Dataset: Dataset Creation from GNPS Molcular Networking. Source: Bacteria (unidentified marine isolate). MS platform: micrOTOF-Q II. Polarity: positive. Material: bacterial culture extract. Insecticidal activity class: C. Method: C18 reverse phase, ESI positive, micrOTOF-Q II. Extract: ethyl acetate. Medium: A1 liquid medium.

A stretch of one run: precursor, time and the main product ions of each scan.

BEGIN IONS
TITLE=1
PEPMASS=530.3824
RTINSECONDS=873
98.0970 44
130.0634 49
144.0401 43
351.1704 42
354.2750 72
355.1420 50
355.2568 67
373.2836 47
376.2103 43
383.2190 45
397.1838 48
400.1864 48
406.1671 43
408.2981 45
471.2420 54
510.2300 60
512.1680 81
528.3320 100
END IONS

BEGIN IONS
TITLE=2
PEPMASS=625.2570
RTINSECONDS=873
121.0646 27
289.1241 21
297.1357 17
308.0664 44
309.0939 16
323.0783 15
325.0974 32
326.1032 15
338.1325 15
351.0954 23
351.2027 17
352.0865 17
420.1671 16
430.2871 23
462.2082 19
488.1621 64
489.1743 30
625.2604 100
END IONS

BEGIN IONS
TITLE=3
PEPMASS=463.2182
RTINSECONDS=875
98.0937 3
105.0296 2
120.0393 3
130.0523 3
135.1119 2
144.0400 4
184.0829 2
263.0894 3
272.0937 2
329.1389 2
362.0883 2
375.1064 3
412.2898 2
427.2731 3
429.2721 3
445.1839 2
461.2287 8
463.2202 100
END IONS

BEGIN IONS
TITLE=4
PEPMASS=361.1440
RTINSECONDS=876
95.0431 63
106.0600 15
113.0598 24
116.0466 67
127.0143 21
130.0726 23
144.0487 53
282.1235 15
285.0913 20
314.1960 21
315.1903 15
316.1349 22
327.2099 25
329.1547 22
342.1100 26
343.1125 19
345.1581 100
346.1701 20
END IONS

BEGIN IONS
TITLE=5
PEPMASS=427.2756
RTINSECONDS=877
91.0503 5
105.0709 7
107.0804 6
275.1211 5
294.1249 5
296.1260 6
329.2190 5
336.1296 5
337.2519 16
339.2160 5
354.2682 51
355.2765 17
363.1962 5
372.2906 30
373.2669 8
390.2747 6
425.2762 8
427.2742 100
END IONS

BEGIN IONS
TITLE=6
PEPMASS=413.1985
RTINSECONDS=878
98.0922 3
105.0630 3
130.0646 100
131.0669 18
268.1325 3
296.1388 55
297.1407 12
411.3229 3
END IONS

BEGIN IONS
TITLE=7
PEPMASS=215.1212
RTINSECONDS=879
89.0269 34
102.0289 22
103.0524 72
105.0657 50
106.0549 20
107.0537 64
114.0446 25
115.0548 42
116.0537 34
117.0564 19
118.0426 100
119.0424 71
120.0513 48
121.0541 37
130.0607 77
131.0469 26
132.0592 20
159.0724 18
END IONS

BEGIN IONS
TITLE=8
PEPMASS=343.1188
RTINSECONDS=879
91.0509 11
97.0575 6
105.0631 9
108.0740 7
120.0466 6
124.0743 6
130.0584 14
133.0707 10
135.1095 6
285.1299 6
289.1913 9
297.1297 11
310.2157 100
311.2222 18
326.0705 7
327.1833 10
341.0674 11
341.1789 11
END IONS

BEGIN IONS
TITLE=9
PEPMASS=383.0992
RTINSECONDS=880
91.0500 70
96.0430 100
105.0627 82
119.0876 49
122.0890 53
131.0790 46
293.0999 50
295.1394 79
322.1872 50
329.2469 45
337.1730 56
339.1360 59
350.1536 51
364.3041 52
365.2155 56
367.1985 76
381.1564 73
381.2863 56
END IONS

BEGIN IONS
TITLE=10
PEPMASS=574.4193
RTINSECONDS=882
107.0479 43
115.0772 52
117.0883 35
264.1548 45
277.1394 44
291.2122 45
311.2182 39
315.1247 48
328.0662 33
335.2700 33
365.2563 51
394.1673 40
398.0903 32
510.2112 32
512.1839 56
557.3797 100
571.3952 37
572.2307 91
END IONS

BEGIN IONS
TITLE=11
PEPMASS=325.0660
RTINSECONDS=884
103.0509 5
105.0693 4
116.0474 33
121.0314 4
122.0351 9
137.0527 4
144.0470 25
145.0441 10
150.0896 4
255.0820 4
256.0953 4
265.0827 4
273.2164 4
290.1346 4
306.1537 4
307.1973 4
323.1663 6
325.0635 100
END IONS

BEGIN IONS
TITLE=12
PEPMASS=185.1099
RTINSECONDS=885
88.9947 9
91.0544 34
93.0629 39
97.0829 32
102.0970 32
106.9062 11
109.0302 38
110.1260 34
112.0224 57
113.0643 37
115.0523 100
117.0653 17
120.1103 10
121.0614 27
126.0575 36
137.0945 30
139.0565 37
153.0362 29
END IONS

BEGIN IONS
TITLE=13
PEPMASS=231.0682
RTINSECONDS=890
88.0176 6
89.0342 11
116.0494 84
117.0511 9
144.0470 100
145.0478 15
END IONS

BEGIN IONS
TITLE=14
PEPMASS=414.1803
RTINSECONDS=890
101.0525 4
105.0523 2
107.0461 3
132.0675 3
315.0919 3
341.2459 8
342.2511 4
359.2517 7
360.2461 3
371.1363 2
384.3462 2
396.1594 2
396.3261 7
397.2228 3
398.3449 7
412.1620 4
412.3149 13
414.1786 100
END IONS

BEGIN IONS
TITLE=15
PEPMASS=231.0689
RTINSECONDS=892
88.0173 10
89.0344 19
116.0503 100
117.0514 13
134.0597 3
144.0462 90
145.0480 18
END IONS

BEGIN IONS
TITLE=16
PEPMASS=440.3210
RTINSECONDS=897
97.0577 63
105.0730 56
108.0547 39
115.0771 80
117.0850 100
130.0630 62
144.0423 60
257.1715 34
268.1164 58
275.1963 39
279.1477 45
285.0873 38
285.1827 41
294.1061 36
378.1691 34
403.2521 43
406.2056 43
438.2565 75
END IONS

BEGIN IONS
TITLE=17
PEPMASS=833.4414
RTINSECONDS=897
197.1252 12
375.2034 15
391.2119 19
393.1815 16
427.2667 23
428.1504 25
428.2469 22
429.2698 44
430.0765 12
430.2590 18
461.1178 13
470.1105 13
603.3770 100
604.3874 97
605.3943 25
606.2836 16
606.3922 13
645.4137 30
END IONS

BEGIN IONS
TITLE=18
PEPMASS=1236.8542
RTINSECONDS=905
335.2365 7
353.2477 45
354.2508 12
371.2585 21
372.2633 6
389.2696 69
390.2716 18
407.2802 18
408.2848 5
424.3061 58
425.3076 16
429.2605 10
813.5490 20
814.5535 10
830.5784 100
831.5825 57
832.5831 18
835.5312 10
END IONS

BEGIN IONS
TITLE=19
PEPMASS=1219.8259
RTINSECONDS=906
271.1685 4
335.2399 13
336.2442 4
353.2478 66
354.2498 17
371.2575 35
372.2599 8
389.2666 64
390.2723 18
407.2743 15
408.2903 4
413.1947 10
813.5502 100
814.5527 56
815.5642 17
816.5538 4
END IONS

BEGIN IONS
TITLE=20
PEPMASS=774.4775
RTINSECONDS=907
174.0947 28
190.0871 6
297.2137 7
333.2264 14
335.2141 5
351.1711 100
352.1798 27
353.2382 7
367.2085 5
368.2383 5
369.2251 11
371.2231 4
373.1534 9
407.2741 10
408.3078 4
424.2940 9
596.3500 6
597.3689 7
END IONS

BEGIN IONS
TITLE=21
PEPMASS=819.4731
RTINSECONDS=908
130.0643 91
131.0679 20
284.1499 5
285.1372 6
296.1390 42
297.1557 9
330.1215 4
353.2751 4
379.2209 5
399.1761 5
413.1965 100
414.1970 77
415.1836 27
416.1377 19
417.1619 10
429.2626 6
450.2870 4
472.2018 5
END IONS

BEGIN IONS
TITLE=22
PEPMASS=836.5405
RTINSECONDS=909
389.2874 10
413.1743 14
427.2570 12
429.2571 66
430.2670 100
431.2531 43
432.1615 18
432.2423 16
433.1409 18
434.2408 9
470.2847 23
471.2895 17
472.4016 10
486.2040 12
487.2203 15
490.3382 15
821.3042 9
836.5291 9
END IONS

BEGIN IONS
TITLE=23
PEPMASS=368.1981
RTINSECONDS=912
101.0526 37
105.0651 32
119.0435 32
120.0423 35
130.0648 46
131.0792 33
143.0755 62
144.0443 31
289.1966 34
315.2331 33
317.2138 71
324.1948 49
333.2249 79
335.2419 52
349.1772 45
350.1487 48
351.2297 100
366.1537 47
END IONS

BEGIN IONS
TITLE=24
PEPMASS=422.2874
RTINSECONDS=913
105.0682 7
117.0690 4
307.2467 4
333.2145 8
335.2357 21
351.2313 30
352.2341 4
353.2483 58
354.2484 5
369.2429 100
370.2440 23
371.2594 49
372.2641 5
387.2512 36
388.2557 5
389.2656 28
407.2757 10
422.2827 23
END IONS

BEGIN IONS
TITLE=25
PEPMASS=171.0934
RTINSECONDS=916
90.0401 8
101.0202 12
102.0468 56
103.0519 100
104.0503 41
105.0378 9
112.0852 12
113.0245 9
115.0540 48
116.0511 45
117.0639 12
118.0614 14
120.0527 10
131.0685 13
144.0779 13
164.0394 11
169.0780 11
171.0936 60
END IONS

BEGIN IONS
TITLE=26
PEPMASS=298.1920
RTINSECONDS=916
95.0097 2
102.0443 5
105.0681 4
107.0530 3
115.0534 16
116.0522 3
138.0740 2
142.0562 3
159.0739 3
252.0901 2
256.0243 2
256.1959 4
258.0954 2
263.1588 2
272.2137 3
280.1432 3
296.1375 4
298.1926 100
END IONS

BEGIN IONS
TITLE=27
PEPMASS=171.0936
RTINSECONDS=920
77.0294 7
89.0372 8
90.0350 8
102.0459 23
103.0492 100
104.0474 26
115.0553 20
116.0541 19
117.0622 11
128.0529 11
155.0602 6
171.0945 13
END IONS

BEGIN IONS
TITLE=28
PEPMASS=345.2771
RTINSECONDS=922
95.0761 4
105.0706 6
107.0826 8
120.0938 3
131.0831 5
144.0842 3
283.2402 4
309.2560 14
310.2582 6
311.2237 3
327.0936 3
327.2689 100
328.2738 36
329.2706 4
345.2732 15
END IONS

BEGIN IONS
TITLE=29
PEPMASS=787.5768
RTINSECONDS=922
309.2584 25
310.2724 12
327.2703 85
328.2737 36
335.2425 17
345.2769 100
346.2848 45
347.2785 12
353.2454 59
354.2503 31
363.2861 15
371.2556 35
372.2698 16
389.2644 27
411.1645 13
769.5594 20
770.5692 24
787.5756 92
END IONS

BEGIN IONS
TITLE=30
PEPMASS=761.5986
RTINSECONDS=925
309.2589 9
310.2769 5
327.2680 100
328.2747 16
329.2612 3
345.2775 73
346.2818 20
357.1278 4
363.2864 15
364.2862 4
377.2346 5
378.1430 4
379.2376 4
385.1505 4
389.1443 3
743.5759 9
744.5900 10
761.5919 25
END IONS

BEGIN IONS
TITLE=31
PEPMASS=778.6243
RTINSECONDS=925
283.2378 4
309.2590 9
310.2592 7
327.2699 100
328.2722 34
345.2771 50
346.2811 19
347.2825 4
363.2888 10
364.2906 7
398.3280 52
399.3326 14
400.1171 4
403.2769 6
761.5909 61
762.5956 39
763.5977 11
764.5945 4
END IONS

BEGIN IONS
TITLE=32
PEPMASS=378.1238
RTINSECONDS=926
86.0909 4
95.0872 4
106.0625 6
108.0554 4
246.0816 7
247.0871 6
263.1040 4
285.0921 9
288.0953 5
312.1623 4
317.2440 23
327.1468 6
333.1179 7
344.0489 5
345.1668 4
361.2251 7
363.2968 6
378.1214 100
END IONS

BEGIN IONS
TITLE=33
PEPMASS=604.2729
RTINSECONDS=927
105.0783 68
130.0621 78
289.1465 80
321.2613 55
327.2605 100
332.1526 76
341.1729 58
348.2045 70
356.1940 62
357.1028 86
394.1485 59
411.1616 61
423.1414 68
452.3088 54
515.2377 64
532.2897 64
585.1944 66
602.1879 74
END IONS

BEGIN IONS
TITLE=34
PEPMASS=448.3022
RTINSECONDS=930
103.0746 36
105.0665 56
107.0443 74
142.0550 36
256.1781 38
277.0594 39
285.0958 40
297.1828 46
355.2786 53
385.2351 41
413.1188 41
421.1427 38
429.2008 76
430.2818 100
431.1301 40
431.3217 41
446.1668 70
448.2984 47
END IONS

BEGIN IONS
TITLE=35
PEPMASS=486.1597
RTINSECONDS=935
91.0511 7
103.0518 15
121.0686 8
130.0604 7
132.0674 10
281.1103 8
289.1172 7
294.0789 7
309.1061 8
323.0896 10
325.1100 7
328.1782 9
337.0504 8
366.1025 27
415.2747 10
468.2406 9
484.2159 12
486.1595 100
END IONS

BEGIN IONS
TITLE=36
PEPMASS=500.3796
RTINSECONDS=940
95.0792 36
117.0937 65
120.0415 37
280.0647 41
285.1305 37
291.2201 45
299.1714 39
311.1213 43
317.1266 79
335.2435 38
393.3092 49
399.2176 38
455.3162 37
464.2784 100
465.2892 37
481.1937 70
498.1971 46
498.3792 45
END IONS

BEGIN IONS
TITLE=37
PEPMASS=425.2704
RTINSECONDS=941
95.0811 5
105.0614 5
107.0850 7
131.0844 6
144.0699 6
281.1253 6
307.2121 5
311.2047 5
325.2085 5
335.2495 8
351.2371 5
353.2484 100
354.2454 21
355.2488 7
371.2560 90
372.2607 29
388.2826 7
389.2719 13
END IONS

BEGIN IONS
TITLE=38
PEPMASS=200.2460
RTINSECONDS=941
91.0516 31
94.0614 29
103.0430 28
118.0599 34
119.0314 21
122.0831 23
128.0449 39
130.0616 100
132.0407 24
143.1630 27
155.0487 23
END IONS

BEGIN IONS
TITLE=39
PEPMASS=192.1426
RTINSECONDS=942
91.0511 27
92.0545 4
100.0728 9
119.0475 100
120.0486 13
END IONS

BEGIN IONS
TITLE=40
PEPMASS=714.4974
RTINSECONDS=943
105.0782 1
107.0851 1
280.1018 1
317.1254 1
324.1450 1
329.0952 1
335.2157 1
349.0065 1
353.2357 1
385.1828 1
386.1866 1
387.1143 1
387.2370 1
393.2191 1
447.1628 1
711.2316 1
712.5173 1
714.4921 100
END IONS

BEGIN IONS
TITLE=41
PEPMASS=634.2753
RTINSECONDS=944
105.0700 58
260.1066 67
292.2003 94
293.2067 58
299.1183 66
307.2156 80
345.8248 56
351.2134 90
353.2327 80
371.2679 78
372.2796 100
408.2064 66
422.1642 65
478.3368 58
481.3564 57
615.4333 97
632.1573 62
632.4193 94
END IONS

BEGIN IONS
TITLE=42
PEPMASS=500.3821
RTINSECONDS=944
94.0415 32
95.0439 34
117.0920 100
267.1595 37
273.1084 38
291.2026 53
309.2233 57
323.1020 40
354.2422 36
369.1108 47
381.1291 42
409.2842 33
441.1644 48
480.1861 40
483.3592 89
484.2028 33
484.3393 99
498.2124 41
END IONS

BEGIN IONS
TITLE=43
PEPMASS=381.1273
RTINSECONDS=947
105.0678 21
106.0685 5
109.0921 5
121.0653 9
130.0740 8
154.0746 5
260.1060 12
286.1036 10
287.1009 6
322.2791 5
323.2076 5
346.1172 6
347.1579 8
354.1312 6
364.1846 7
365.1793 9
379.2421 18
381.1228 100
END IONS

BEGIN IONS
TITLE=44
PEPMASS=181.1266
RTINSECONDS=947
91.0554 41
93.0643 49
94.0303 10
95.0035 19
97.0269 17
105.0667 16
107.0457 13
109.0988 100
110.0546 24
111.0509 19
113.0556 17
121.0962 24
122.0707 22
123.0340 24
136.0789 27
139.0674 17
145.1073 18
154.0638 16
END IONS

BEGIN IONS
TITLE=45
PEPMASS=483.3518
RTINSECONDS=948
97.0571 44
105.0658 79
266.1718 50
280.1659 46
291.1460 40
305.1920 56
320.1506 62
349.1389 41
379.1647 60
391.1132 43
411.2924 100
418.3081 65
429.2890 40
436.1349 43
454.1646 48
463.2182 47
469.3168 48
481.2276 74
END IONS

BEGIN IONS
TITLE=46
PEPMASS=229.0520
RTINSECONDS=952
86.0007 4
89.0343 14
116.0488 100
117.0521 9
129.9963 4
134.0591 4
144.0456 86
145.0487 10
END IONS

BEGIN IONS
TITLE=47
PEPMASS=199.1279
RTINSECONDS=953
91.0515 32
92.0542 7
94.0623 11
103.0513 13
104.0530 16
105.0683 29
107.0606 41
115.0532 44
116.0599 17
117.0600 17
118.0576 9
121.0737 82
122.0849 9
127.0474 12
128.0596 100
129.0626 27
139.0844 23
199.1243 28
END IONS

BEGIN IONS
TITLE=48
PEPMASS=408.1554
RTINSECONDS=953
263.0860 32
264.0735 12
266.0793 8
281.0815 23
291.0713 23
308.2150 7
309.0912 95
310.0978 17
317.2105 8
335.2530 10
353.2445 15
362.1489 26
363.1591 7
371.2585 11
389.0284 8
389.2324 11
406.2285 18
408.1504 100
END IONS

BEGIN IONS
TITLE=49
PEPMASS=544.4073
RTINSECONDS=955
105.0767 30
130.0541 44
144.0425 100
280.1554 30
287.1009 35
289.0940 34
305.1572 27
310.1794 32
312.1632 29
316.2354 28
318.1783 45
319.1905 36
369.1313 28
472.3336 29
490.3452 33
527.3684 62
530.1219 46
542.1909 67
END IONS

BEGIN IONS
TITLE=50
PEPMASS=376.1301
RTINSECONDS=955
105.0678 10
167.0544 11
185.0699 6
277.2091 6
285.2213 7
287.0814 7
289.0842 7
291.1031 7
313.2115 11
317.2520 7
330.1247 100
331.1289 39
357.1257 7
357.2121 6
358.1089 9
359.2288 6
374.1301 12
376.1332 82
END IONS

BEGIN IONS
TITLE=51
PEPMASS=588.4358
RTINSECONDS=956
277.1551 18
291.2088 17
310.1783 15
313.1490 23
349.2578 34
354.1741 15
361.1294 15
361.2446 15
378.1290 23
385.1619 16
397.2708 15
453.1923 16
461.3238 18
469.2460 15
571.3928 39
573.3186 15
573.7890 18
588.4321 100
END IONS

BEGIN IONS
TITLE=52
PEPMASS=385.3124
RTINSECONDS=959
95.0697 68
96.0301 39
98.0911 41
105.0660 86
109.0920 55
119.0887 51
144.0800 41
265.1843 46
266.1200 70
267.1147 45
269.0516 41
281.2118 46
295.2412 43
340.0655 48
349.2232 55
367.2683 100
369.3552 42
383.2650 41
END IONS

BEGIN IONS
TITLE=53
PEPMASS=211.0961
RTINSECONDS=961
98.0673 3
113.0362 5
114.0375 4
115.0536 100
116.0515 13
140.0498 16
141.0555 4
168.0700 4
169.0782 8
END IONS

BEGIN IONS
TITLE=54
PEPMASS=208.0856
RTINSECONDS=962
94.9800 41
95.9973 85
97.0102 55
107.0474 44
108.0549 46
109.0081 34
113.0379 37
115.0584 100
117.0558 32
119.0429 51
123.9912 36
125.0031 97
125.1050 40
133.0502 51
147.0461 40
157.0053 40
167.0786 33
169.0247 43
END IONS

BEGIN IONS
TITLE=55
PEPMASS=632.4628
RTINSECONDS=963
117.0764 25
279.0815 24
285.1307 25
296.1379 27
305.1643 30
308.1089 19
327.1107 93
328.1285 41
329.0988 20
340.1896 24
349.2039 72
353.2177 20
365.2643 24
421.1739 21
485.2678 22
615.4282 69
630.2540 23
632.4609 100
END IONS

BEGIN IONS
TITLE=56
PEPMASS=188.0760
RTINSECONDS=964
102.0849 27
103.0508 100
104.0326 29
114.0430 37
115.0649 39
116.0562 97
120.0854 24
131.0731 9
132.0558 31
142.0613 54
143.0676 10
172.0250 27
174.0559 28
END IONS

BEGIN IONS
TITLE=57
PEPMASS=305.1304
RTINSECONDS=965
103.0493 21
115.0527 14
116.0511 5
117.0540 5
120.0425 3
130.0660 100
131.0679 9
142.0658 9
143.0698 6
287.1911 3
END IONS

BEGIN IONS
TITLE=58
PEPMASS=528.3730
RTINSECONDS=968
260.0981 51
277.2061 70
297.1897 64
318.1093 55
321.1129 72
331.1658 72
333.1908 85
373.1734 71
380.1331 77
384.1590 59
395.1421 70
417.2389 47
428.1418 47
448.0633 47
449.2580 49
482.2140 73
508.2042 55
526.3645 100
END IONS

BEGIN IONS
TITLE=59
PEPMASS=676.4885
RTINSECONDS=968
257.2571 15
279.1480 17
291.2155 33
311.1539 23
332.1532 20
333.1901 26
349.2080 34
365.1565 15
371.1662 20
372.1719 18
373.2411 15
389.1270 18
405.1996 19
409.2760 25
431.1977 17
461.3441 17
659.4554 33
676.4785 100
END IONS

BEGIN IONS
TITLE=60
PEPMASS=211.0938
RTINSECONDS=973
113.0383 4
115.0536 100
116.0532 15
139.0542 5
140.0511 17
141.0561 6
142.0604 4
167.0608 4
169.0757 6
END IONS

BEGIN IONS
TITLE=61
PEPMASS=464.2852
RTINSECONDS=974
95.0881 18
107.0444 21
115.0498 21
144.0473 23
277.1228 24
288.1210 26
319.1125 18
327.1314 22
337.2402 19
371.2812 19
386.2841 19
399.2995 19
412.2833 100
413.3030 20
427.2938 34
429.3037 75
446.2615 20
447.3258 19
END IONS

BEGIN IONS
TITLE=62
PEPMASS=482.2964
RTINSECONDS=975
108.0454 43
120.0750 32
319.1217 33
321.2649 32
324.1419 32
335.1827 41
383.3199 30
398.3104 49
409.2799 36
411.2991 49
427.2268 30
445.2854 52
447.3174 29
462.2709 30
464.2934 100
465.3519 32
466.2262 32
480.2739 67
END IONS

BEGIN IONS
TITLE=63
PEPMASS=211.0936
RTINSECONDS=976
113.0382 4
115.0541 100
116.0554 14
139.0538 6
140.0497 33
141.0540 9
142.0635 6
167.0630 5
168.0685 7
169.0776 15
211.0952 6
END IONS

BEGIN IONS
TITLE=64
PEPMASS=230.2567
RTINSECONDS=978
99.0392 6
103.0455 8
105.0677 9
107.0774 10
115.0514 100
116.0520 27
117.0640 10
129.0677 10
132.0626 9
140.0462 7
142.0674 10
144.0404 8
167.0786 7
168.0757 9
169.0749 9
184.0668 12
211.0795 18
230.2549 11
END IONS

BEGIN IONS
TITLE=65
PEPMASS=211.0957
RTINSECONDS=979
113.0385 4
114.0409 4
115.0544 100
116.0544 15
139.0531 8
140.0498 44
141.0552 11
142.0632 9
166.0625 3
167.0627 7
168.0690 11
169.0767 21
193.0797 4
211.0934 10
END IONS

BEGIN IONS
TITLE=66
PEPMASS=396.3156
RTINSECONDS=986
98.0909 74
105.0716 19
108.0870 26
269.1945 27
315.2220 32
325.2581 71
326.2583 63
343.2596 100
351.1215 16
356.2509 16
357.2642 17
361.2724 70
362.2659 27
377.2603 29
378.3206 17
379.2484 17
385.9803 19
394.2984 48
END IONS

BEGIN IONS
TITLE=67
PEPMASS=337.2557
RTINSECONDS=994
101.0630 48
112.0225 28
131.0706 38
143.0688 32
159.1085 35
267.2131 33
275.1417 29
277.2019 30
281.2186 32
291.2306 32
293.2177 40
294.1548 85
295.1447 37
301.2231 45
315.1187 32
319.2521 100
321.1729 39
335.1082 50
END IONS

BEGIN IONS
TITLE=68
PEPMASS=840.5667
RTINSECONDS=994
285.1851 4
355.2723 10
373.2787 4
397.2953 3
415.3456 4
431.2773 77
432.2799 100
433.0826 3
433.2906 40
434.1347 6
434.3027 9
435.1834 3
472.2802 3
473.3232 3
840.5716 23
END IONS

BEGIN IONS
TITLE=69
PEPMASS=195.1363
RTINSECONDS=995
91.0460 56
93.0613 60
95.0434 46
96.0440 30
105.0620 30
106.0671 35
107.0490 100
108.0515 30
109.0075 35
113.0258 75
114.0905 34
115.0562 31
117.0649 31
121.0261 83
123.0791 36
124.0711 31
133.1010 34
143.0825 33
END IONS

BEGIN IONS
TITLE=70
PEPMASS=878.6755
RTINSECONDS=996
355.2667 64
356.2581 53
363.3075 47
364.3040 52
373.2735 36
381.3196 91
382.3129 96
383.3249 35
400.3281 71
417.3348 50
418.3326 37
454.3535 49
470.3778 69
471.3835 94
472.3887 48
862.6384 98
863.6422 100
864.6519 33
END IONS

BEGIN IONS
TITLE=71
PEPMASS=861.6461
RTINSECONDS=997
355.2621 93
356.2612 46
364.3190 28
373.2715 49
381.3183 71
382.3081 56
399.3264 58
400.3261 53
401.3236 28
417.3342 42
418.3405 60
431.2699 38
438.3227 46
454.3513 100
455.3585 45
457.2141 24
817.5887 26
826.6375 28
END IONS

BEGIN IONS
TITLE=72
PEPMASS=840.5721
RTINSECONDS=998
267.1840 3
269.1862 5
285.1866 13
286.1895 5
287.1952 6
355.2710 7
357.2652 3
373.2687 11
397.3087 13
398.3157 4
415.3218 17
431.2774 66
432.2802 100
433.3094 70
434.3198 24
435.3095 7
473.3109 6
840.5698 21
END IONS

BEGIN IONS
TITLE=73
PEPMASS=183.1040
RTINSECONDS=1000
91.0473 85
97.0647 61
107.0623 55
109.0929 100
113.0618 47
115.0453 64
116.0546 35
120.0866 41
122.0597 54
123.1128 61
146.0771 30
END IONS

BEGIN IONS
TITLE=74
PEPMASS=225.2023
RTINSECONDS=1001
91.0456 12
97.0060 37
100.1079 100
101.0922 30
105.0284 16
109.0593 29
114.0900 19
115.0469 13
122.9741 4
128.0487 34
133.0821 45
152.1955 14
154.9722 6
END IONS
